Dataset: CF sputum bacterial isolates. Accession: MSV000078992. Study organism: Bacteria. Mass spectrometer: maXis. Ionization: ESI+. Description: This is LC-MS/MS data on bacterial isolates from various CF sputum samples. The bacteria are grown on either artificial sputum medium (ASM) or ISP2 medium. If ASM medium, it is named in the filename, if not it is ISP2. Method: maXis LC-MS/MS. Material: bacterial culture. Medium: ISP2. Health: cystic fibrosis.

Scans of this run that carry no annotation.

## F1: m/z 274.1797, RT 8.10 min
81.1176;69
126.9705;85
133.0408;75
139.0699;64
147.0630;189
164.8741;88
174.0481;76
175.0580;999
176.0603;72
186.0494;112
188.0649;174
202.0822;184
217.1068;83
272.1805;68

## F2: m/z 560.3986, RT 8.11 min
111.0391;442
193.0442;442
239.0916;764
339.2022;500
341.1960;428
364.0693;428
426.3188;428
447.0428;421
448.2590;642
449.2818;457
451.2342;435
500.3729;713
558.3763;999
558.4319;549

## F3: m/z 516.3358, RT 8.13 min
119.0471;329
165.0913;304
167.0643;474
202.1206;556
204.1093;309
213.0729;999
214.1764;299
225.1360;324
230.1138;309
248.1244;541
249.8310;355
404.2014;690
405.0672;463
456.3103;463

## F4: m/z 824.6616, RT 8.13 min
67.0147;60
184.0673;999
185.0703;203
248.8257;49
279.0816;47
288.9221;57
337.2713;49
359.1169;51
381.2954;74
407.1857;46
466.3276;48
550.4993;47
740.2463;49
822.3506;50

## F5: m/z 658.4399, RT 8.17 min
96.8886;416
97.0610;341
133.0769;329
198.2367;387
199.0780;318
251.0838;335
257.0266;323
273.1207;341
279.0809;416
352.1827;318
419.9460;323
465.3231;797
628.3887;323
658.4335;999

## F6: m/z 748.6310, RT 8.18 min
124.9894;184
146.1063;107
148.1069;106
184.0674;999
216.1314;118
406.7918;122
450.2196;102
463.3158;106
497.2680;116
528.6630;106
577.5110;129
685.4728;111
745.4884;195
746.4454;147

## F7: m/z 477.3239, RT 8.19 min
125.0562;288
152.1414;175
153.0520;442
251.0398;302
305.1667;305
307.1050;999
308.1061;264
363.1692;415
364.1689;323
365.1932;608
366.1928;255
417.2951;258
454.2604;178
477.3169;806

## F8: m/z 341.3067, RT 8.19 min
97.9806;722
101.9653;999
108.0818;876
134.0270;676
181.0108;615
193.0330;876
212.8766;584
213.0915;722
214.0801;676
248.8631;569
253.1215;937
272.1615;707
321.2038;707
339.1884;784

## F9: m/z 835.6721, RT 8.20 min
184.0669;988
185.0727;517
213.1699;326
312.8578;326
313.3014;298
361.2730;999
362.2754;544
442.7451;320
446.2897;326
477.3204;763
484.2954;320
492.2542;331
696.6393;410
778.6090;410

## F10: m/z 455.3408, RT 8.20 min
109.0567;185
118.1175;199
130.9992;195
139.0415;195
153.0478;999
163.1388;172
166.0923;215
169.0541;185
181.0432;390
199.1342;179
255.1228;205
301.0658;218
305.1914;202
345.1910;205

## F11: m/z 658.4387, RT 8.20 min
133.0807;822
161.0565;539
225.0761;522
246.1400;531
279.0904;627
301.2079;999
301.2557;566
303.1165;531
312.3266;539
345.2465;513
359.2502;557
369.1469;619
430.2958;495
563.4957;495

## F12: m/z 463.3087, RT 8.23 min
105.0625;300
185.1134;377
208.8494;399
225.0690;306
239.0569;333
313.2014;306
320.7728;322
351.1785;819
352.1796;486
359.2443;317
359.2573;300
375.7282;306
461.7674;322
463.3055;999

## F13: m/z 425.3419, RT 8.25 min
121.0944;389
148.1049;387
166.1149;441
167.1018;226
176.1034;623
177.1090;288
194.1119;999
195.1147;249
204.0966;215
212.1266;405
222.1077;937
223.1110;210
240.1159;517
241.1187;208

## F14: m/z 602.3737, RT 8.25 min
139.1168;106
195.0619;109
216.1083;99
246.1451;210
274.1460;159
292.1496;462
293.1556;162
426.3095;96
430.2152;103
474.3011;96
511.3423;102
542.3463;649
543.3723;174
602.3671;999

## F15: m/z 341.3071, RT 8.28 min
49.9942;999
106.0681;812
115.1479;765
116.0978;718
130.9969;859
135.1071;734
148.0003;952
158.9249;843
188.0674;905
210.1421;718
240.2232;765
244.1337;702
284.3037;796
299.0427;812

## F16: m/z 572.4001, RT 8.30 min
68.0202;409
149.0065;403
211.0892;569
235.1346;430
248.1214;999
260.1717;479
280.1972;534
329.1693;562
400.2521;659
427.8311;416
460.2616;569
512.3706;500
570.2979;520
570.4974;409

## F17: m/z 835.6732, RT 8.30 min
88.0254;226
171.1195;222
184.0687;643
203.1750;287
361.2710;373
474.3703;284
475.3651;417
477.3174;999
478.3159;558
509.4223;209
695.6195;335
776.5962;284
777.5980;277
835.6651;616

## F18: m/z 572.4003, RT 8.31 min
188.9223;337
228.1278;321
248.1236;963
266.1357;306
267.1353;357
279.1926;999
280.1912;698
306.1233;316
313.1743;352
329.1746;454
331.1761;306
400.2467;316
448.3258;321
505.7018;326

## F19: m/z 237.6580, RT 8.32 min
64.8833;262
109.0955;313
117.9790;247
124.1100;86
130.9958;999
149.0057;842
167.0242;207
195.1115;222
211.1122;242
211.1498;237
219.0868;212
235.1650;242

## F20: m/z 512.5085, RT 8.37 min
88.9332;100
126.9816;97
139.1049;110
187.1056;105
217.9371;98
256.2602;586
257.2608;334
274.2730;250
283.2611;578
284.2618;118
285.2659;121
311.2909;136
438.1190;97
512.5013;999

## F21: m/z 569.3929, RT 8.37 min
181.0376;226
202.1174;244
248.1215;456
253.0639;241
266.1335;560
277.1723;999
278.1765;360
279.1902;619
280.1919;357
284.2927;293
313.1791;537
327.1552;868
329.1736;610
460.2677;256

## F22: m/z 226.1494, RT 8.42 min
50.0532;402
98.9697;268
109.0949;457
111.1102;299
116.9612;268
130.9966;999
149.0075;646
167.0166;317
172.9723;384
179.1124;329
183.0965;280
185.1031;566
203.8703;299
212.1252;280

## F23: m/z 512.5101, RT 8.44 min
228.1978;36
228.2284;152
230.2431;44
233.0806;38
246.2437;35
256.2604;999
257.2627;169
268.2736;34
274.2666;104
283.2600;885
284.2628;213
285.2598;34
311.2934;87
512.5036;683

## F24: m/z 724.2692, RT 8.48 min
247.9604;141
357.2157;157
365.1686;155
413.2627;367
438.2694;150
466.2720;168
663.4908;177
683.2348;999
684.2322;608
684.2741;183
685.2388;559
686.2363;318
721.4018;259
722.3474;157

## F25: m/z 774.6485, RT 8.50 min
184.0679;999
185.0713;69
302.1444;32
381.2986;31
385.2341;107
413.2639;254
414.2708;115
591.5700;31
772.6150;48

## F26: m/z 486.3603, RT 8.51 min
226.1554;215
229.2296;205
238.0854;218
262.0978;201
283.2554;262
311.2873;239
313.1364;205
346.1534;208
362.0906;201
374.2302;583
446.3620;198
458.3752;276
484.4666;600
486.3546;999

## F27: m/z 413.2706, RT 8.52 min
105.0645;285
133.0591;329
153.0475;255
171.0000;298
172.0057;294
186.0349;238
189.0125;913
215.9941;246
301.1386;999
302.1412;411
319.1523;238
339.2177;272
411.2545;255
413.2682;493

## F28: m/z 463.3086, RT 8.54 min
111.0810;354
134.0967;367
135.0934;354
176.0976;999
212.1284;436
222.1059;664
251.9675;335
255.0943;373
259.0243;360
272.1124;348
283.1110;367
297.8571;335
407.2457;576
439.0690;360

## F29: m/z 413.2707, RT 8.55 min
109.0935;387
140.0710;246
147.0555;188
153.0473;188
184.0672;192
189.0096;999
246.9866;224
300.7344;195
301.1370;619
302.1386;243
323.2215;210
334.1642;188
360.2448;206
413.2647;608

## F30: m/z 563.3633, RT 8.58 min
153.1836;350
173.0731;876
197.0730;573
248.1273;549
277.1736;630
327.1556;417
388.2466;312
389.2367;322
501.3718;355
504.3962;441
548.7538;317
556.3488;360
560.3882;999
561.3917;568
